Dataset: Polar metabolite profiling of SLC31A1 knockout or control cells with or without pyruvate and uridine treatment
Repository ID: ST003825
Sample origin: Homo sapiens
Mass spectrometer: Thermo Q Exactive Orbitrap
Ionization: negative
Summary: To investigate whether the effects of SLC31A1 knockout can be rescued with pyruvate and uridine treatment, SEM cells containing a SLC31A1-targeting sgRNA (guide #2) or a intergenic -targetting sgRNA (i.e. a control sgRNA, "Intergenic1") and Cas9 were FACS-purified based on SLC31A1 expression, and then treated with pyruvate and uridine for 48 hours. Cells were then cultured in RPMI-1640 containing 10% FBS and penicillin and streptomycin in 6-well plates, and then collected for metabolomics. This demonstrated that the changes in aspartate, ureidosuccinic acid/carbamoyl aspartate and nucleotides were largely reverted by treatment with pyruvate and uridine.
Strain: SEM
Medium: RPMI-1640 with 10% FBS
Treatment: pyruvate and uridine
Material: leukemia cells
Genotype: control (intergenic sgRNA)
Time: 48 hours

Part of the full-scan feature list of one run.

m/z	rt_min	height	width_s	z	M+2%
477.069	12.70	8.3e4	20	-	-
187.966	12.71	3.8e5	14	-	-
185.009	12.71	1.4e5	25	-	-
369.009	12.71	1.3e5	15	1	-
567.123	12.71	1.1e5	15	-	-
495.080	12.71	7.6e4	22	-	-
235.046	12.71	7.3e4	26	-	-
231.051	12.73	1.4e5	17	-	-
153.990	12.73	7.6e4	17	-	-
345.059	12.75	1.1e5	13	-	-
231.015	12.76	6.7e5	17	1	-
159.030	12.78	6.8e5	15	-	-
162.894	12.78	9.0e4	48	-	-
245.030	12.81	3.1e5	19	-	-
257.982	12.81	1.3e5	3	-	-
397.043	12.81	7.9e4	30	1	-
169.014	12.83	6.5e5	17	1	-
187.025	12.83	2.6e5	19	-	-
75.009	12.86	4.2e5	167	-	-
303.036	12.86	3.4e5	26	-	-
518.090	12.86	7.0e4	15	-	-
537.104	12.88	1.6e5	27	1	-
157.014	12.89	2.5e5	22	-	-
219.015	12.89	2.3e5	26	-	-
379.033	12.89	1.5e5	14	-	-
477.090	12.89	8.5e4	20	-	-
215.997	12.89	7.2e4	17	-	-
112.988	12.91	2.4e5	19	-	-
139.004	12.91	1.1e5	73	-	-
124.988	12.91	8.9e4	19	-	-
349.042	12.93	2.4e5	36	-	-
73.029	12.94	1.5e5	25	-	-
581.100	12.94	8.2e4	66	-	-
297.047	12.96	1.0e5	19	1	-
210.986	12.96	1.4e5	14	-	-
379.016	12.96	9.7e4	12	-	-
293.052	13.04	1.1e5	28	1	-
317.016	13.04	7.9e4	29	-	-
591.085	13.04	7.0e4	23	1	-
307.031	13.07	5.2e5	16	1	-
